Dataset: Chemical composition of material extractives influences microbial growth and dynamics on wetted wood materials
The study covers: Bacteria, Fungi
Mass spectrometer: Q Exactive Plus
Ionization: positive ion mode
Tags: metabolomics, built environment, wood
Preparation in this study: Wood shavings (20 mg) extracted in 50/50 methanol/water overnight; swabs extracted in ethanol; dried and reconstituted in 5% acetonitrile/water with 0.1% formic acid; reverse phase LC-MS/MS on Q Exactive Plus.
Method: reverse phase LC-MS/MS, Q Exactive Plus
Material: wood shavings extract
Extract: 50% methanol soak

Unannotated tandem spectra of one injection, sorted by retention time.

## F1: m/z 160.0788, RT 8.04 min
STRONG | 118.0317, 75.0260, 113.9635, 92.0525
WEAK | 136.0422, 133.0646, 74.0419, 127.0387, 97.9686, 72.9371, 141.9586, 56.9424, 117.0712, 93.0365, 101.0597, 95.0854, 160.0788, 119.0314, 76.0255, 117.9592, 89.0415, 119.9572, 131.0490, 114.0909, 125.0593, 129.0543, 127.9794, 131.9731

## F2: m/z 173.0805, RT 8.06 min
STRONG | 132.0035, 173.0795, 130.9665, 109.1010
WEAK | 122.0190, 155.0703, 150.0140, 67.0542, 104.0086, 95.0854, 111.0441, 113.9636, 126.9717, 113.9403, 131.9511, 131.9296, 113.0234, 85.9454, 83.0490, 85.0649, 89.9400, 97.0648, 132.0811, 155.1060, 81.0695, 103.9306, 57.0700, 108.9608

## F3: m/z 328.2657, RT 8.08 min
STRONG | 137.0595, 98.9841, 75.0260, 150.0670, 215.1066, 163.0753, 189.0909
WEAK | 131.0491, 269.0794, 286.2185, 251.1056, 207.1014, 149.0596, 177.0546, 207.0655, 175.0758, 187.0756, 183.0800, 275.1270, 213.0936, 97.0284, 229.1214, 279.1003, 93.0368, 147.0440, 151.0755, 107.0490, 74.0147

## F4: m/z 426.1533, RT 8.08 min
STRONG | 167.0701, 124.0393, 259.0965, 153.0543, 149.0597, 137.0596, 177.0542, 121.0647, 103.0541
WEAK | 119.0489, 131.0490, 426.1534, 107.0489, 253.0843, 103.8950, 117.9309, 123.0443, 91.9690

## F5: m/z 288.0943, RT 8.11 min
STRONG | 213.0906, 209.0594, 241.0854, 181.0644, 214.0940, 105.0334, 210.0630, 242.0888, 91.0541
WEAK | 227.0698, 182.0679, 167.0336, 153.0695, 243.0654, 225.0542, 226.0618, 167.0701, 165.0696, 271.0598, 269.0793, 119.0852, 193.0858, 106.0365, 92.0574, 153.0548, 107.0489, 199.0744, 168.0374

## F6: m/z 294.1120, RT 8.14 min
STRONG | 157.0493, 294.1118, 115.0387, 129.0180
WEAK | 133.0491, 139.0019, 158.0524, 105.0181, 111.0070, 185.0436, 171.1372, 137.0593, 161.0959, 101.0597, 145.0658, 147.0439, 229.1219, 111.0438

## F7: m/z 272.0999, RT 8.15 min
STRONG | 211.0751, 183.0802, 167.0703, 165.0697, 245.0808, 193.0649, 137.0595, 212.0799, 193.0858, 221.0604, 181.0647, 272.1023
WEAK | 179.0343, 243.0650, 213.0893, 91.0540, 199.0756, 197.0599, 184.0840, 161.0595, 119.0490, 225.0533, 153.0699, 131.0849, 213.0549, 225.0905, 243.1012, 227.0703

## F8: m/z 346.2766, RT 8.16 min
STRONG | 75.0260, 286.2190, 304.2291
WEAK | 117.0729, 137.0593, 93.0365, 230.2121, 242.2296, 287.2236, 305.2306, 89.0415, 260.2397, 305.7339, 98.9841, 198.1817, 175.0751, 91.0146, 65.0074

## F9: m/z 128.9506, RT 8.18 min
STRONG | 83.0854, 55.0545, 69.0698, 89.0594, 84.0807, 111.9679, 88.0754, 71.0489, 84.0440
WEAK | 101.0593, 111.0802, 59.0491, 73.0647, 83.0486, 70.9417, 112.9663, 69.0334, 88.1118, 73.9155, 58.0289

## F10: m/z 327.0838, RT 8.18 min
STRONG | 98.9840, 251.1060, 75.0260, 137.0597
WEAK | 252.1096, 150.0671, 236.0837, 133.0273, 147.0435, 121.0642, 169.0488, 198.0353, 70.0325, 56.9696

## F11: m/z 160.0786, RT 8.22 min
STRONG | 118.0317, 75.0260, 92.0525, 113.9636
WEAK | 133.0646, 136.0425, 74.0420, 97.9687, 93.0364, 127.0388, 72.9369, 95.0853, 105.0698, 56.9423, 117.9592, 101.0594, 119.9570, 117.0710, 119.0312, 127.9795, 160.0784, 131.0491, 119.0856, 89.0415, 129.0546, 114.0912, 99.0440, 76.0253

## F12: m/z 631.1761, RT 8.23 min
STRONG | 97.0281, 327.0822, 211.0602, 181.0496
WEAK | 309.0714, 247.0593, 151.0387, 406.9864, 583.6687, 243.1049, 105.9349, 236.0161

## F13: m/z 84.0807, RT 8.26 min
STRONG | 84.0805, 66.0417

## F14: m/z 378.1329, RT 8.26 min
STRONG | 223.0748, 195.0801
WEAK | 255.1009, 175.0751, 224.0787, 100.1118, 137.0592, 167.0860, 167.0704, 196.0843, 374.2297, 123.0438, 91.0539, 51.0630

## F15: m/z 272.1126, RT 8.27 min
STRONG | 107.0490, 177.0545, 209.0805
WEAK | 219.0647, 195.0650, 211.0760, 108.0523, 205.0490, 179.0331, 187.0385, 165.0698, 243.0654, 161.0597, 183.0805, 149.0597, 213.0902, 183.0445, 193.0652, 212.0794, 133.0645, 197.0602, 195.0290, 119.0494, 137.0592, 215.0981, 178.0578, 184.0837, 207.0282

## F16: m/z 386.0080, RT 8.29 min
STRONG | 207.0647, 240.0776, 225.0544, 175.0386
WEAK | 284.0114, 147.0438, 241.0839, 352.9584, 316.0017, 267.0648, 128.1229, 151.0385

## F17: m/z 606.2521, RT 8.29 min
STRONG | 137.0596, 203.0698, 179.0701, 191.0702, 161.0592, 149.0595
WEAK | 233.0815, 221.0818, 301.1407, 167.0706, 241.0850, 265.0856, 147.0443, 175.0775, 340.1309, 273.1109, 209.0805, 570.5871, 586.0024, 526.8998, 319.7162, 401.6672, 151.0395, 123.9283, 60.9039

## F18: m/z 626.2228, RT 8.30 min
STRONG | 241.0854, 269.0803
WEAK | 213.0904, 209.0597, 259.0959, 105.0333, 287.0909, 242.0887, 91.0541, 270.0833, 181.0647, 167.0331

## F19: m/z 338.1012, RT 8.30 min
STRONG | 338.1013, 271.0596, 147.0437, 148.0477
WEAK | 192.0738, 270.0846, 302.1094, 225.0544, 97.0287, 107.0493, 229.0864, 105.0335, 305.1051, 241.0870, 242.0904, 207.0655, 167.0347, 256.2500, 131.9760, 149.0491, 97.1090, 88.8946, 79.9873, 202.0660

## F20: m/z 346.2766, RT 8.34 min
STRONG | 75.0260, 286.2191, 304.2294, 137.0596
WEAK | 117.0730, 299.0900, 93.0364, 287.2223, 149.0596, 242.2293, 89.0415, 230.2117, 305.2336, 97.0281, 154.0619, 147.0440, 181.0491, 76.0252, 193.0498, 260.2397, 269.0800, 167.0702, 121.0277, 191.0694, 119.0496, 107.0522, 113.8538, 60.9272

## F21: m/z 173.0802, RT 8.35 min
STRONG | 132.0034, 173.0794, 109.1010
WEAK | 122.0192, 130.9663, 104.0086, 150.0141, 113.9637, 155.0702, 67.0542, 95.0855, 111.0441, 126.9717, 83.0491, 59.0492, 113.9404, 131.9297, 85.9450, 137.0595, 132.0802, 145.0651, 133.0073, 127.0748, 131.9507, 85.0644, 81.0697, 112.9558, 72.9370

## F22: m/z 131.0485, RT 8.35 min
STRONG | 113.9634, 115.9637, 103.0539, 72.9370, 75.0259
WEAK | 88.0040, 78.9988, 73.0647, 131.0495, 127.9791, 77.9986, 87.0036, 84.0805, 89.0593, 68.9934, 114.9657, 104.0573, 127.9636, 98.9610, 88.1117, 112.9661, 91.0539, 84.0441, 100.0137, 61.0073, 83.9965, 86.0598, 88.0753

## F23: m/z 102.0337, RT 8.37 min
STRONG | 56.9650, 74.0963, 70.0126, 61.0075
WEAK | 79.0179, 58.0651, 74.0600, 60.0444, 61.0397, 72.0806, 55.0544, 70.9803, 83.0491, 59.0493, 59.0604, 85.0278, 80.0076

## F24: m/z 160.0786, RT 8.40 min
STRONG | 118.0317, 75.0260, 92.0525, 113.9635, 133.0646
WEAK | 136.0422, 74.0420, 97.9688, 72.9370, 141.9588, 117.9594, 127.0394, 93.0367, 117.0709, 95.0854, 56.9424, 105.0698, 160.0786, 119.0851, 101.0598, 114.0916, 119.0322, 96.0891, 127.9798, 91.0543, 107.0520, 80.0403, 76.0255

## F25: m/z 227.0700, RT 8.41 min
STRONG | 145.9293, 163.9398, 167.0700, 119.0853, 181.0492, 161.1321, 227.0697, 99.9689, 128.9505, 155.0698, 140.0465, 121.1009, 71.0489, 177.0542, 81.0696, 93.0697, 109.1010, 95.0853, 209.1534, 199.0754, 113.9636, 149.0597, 96.9607, 191.1429, 209.0804, 133.1010, 153.0697, 135.9454

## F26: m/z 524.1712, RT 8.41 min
STRONG | 97.0283
WEAK | 220.0599, 177.0542, 137.0594, 392.1612, 203.0698, 145.0281, 259.8361, 485.6885, 497.4843, 201.0545, 99.9527, 106.0293, 152.8443, 65.0200

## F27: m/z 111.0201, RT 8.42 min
STRONG | 70.0125, 61.0074, 56.9650, 88.0041, 72.9370, 79.0178, 78.9987, 77.9987, 89.0019
WEAK | 87.0039, 69.0697, 93.0697, 79.9965, 98.9611, 65.0386, 90.9475, 91.0540, 93.0333, 86.0253, 68.9935, 95.0117, 77.0200, 97.0092, 55.0545, 70.9802, 83.9965, 83.0488, 86.0063

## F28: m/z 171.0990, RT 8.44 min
STRONG | 130.9662, 171.0990, 128.9503, 69.0697, 89.9396, 107.0854, 72.0441, 130.0078, 139.0388, 89.0706, 72.9369
WEAK | 153.0548, 93.0699, 111.0436, 83.0852, 109.1008, 96.9609, 67.0541, 111.0799, 112.9555, 79.0540, 125.0957, 153.0913, 135.1166, 148.9770, 88.9522, 135.0799, 113.9639

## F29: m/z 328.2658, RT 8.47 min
STRONG | 98.9841, 75.0260, 297.0758, 137.0596, 251.1070
WEAK | 162.0676, 117.0725, 286.2194, 203.0712, 252.1099, 147.0446, 177.0546, 161.0610, 73.9829, 65.9750

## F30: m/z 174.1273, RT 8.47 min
STRONG | 174.1275, 132.0034
WEAK | 67.0542, 115.0390, 83.0855, 111.0439, 143.0341, 131.0857, 132.0808, 104.0087, 111.0800, 55.0544, 155.0697, 109.1011, 133.0071, 122.0193, 62.0600, 113.9637, 83.0491, 59.0492, 150.0137, 94.9657, 139.0745, 103.8673, 69.0698, 101.1297, 79.9935
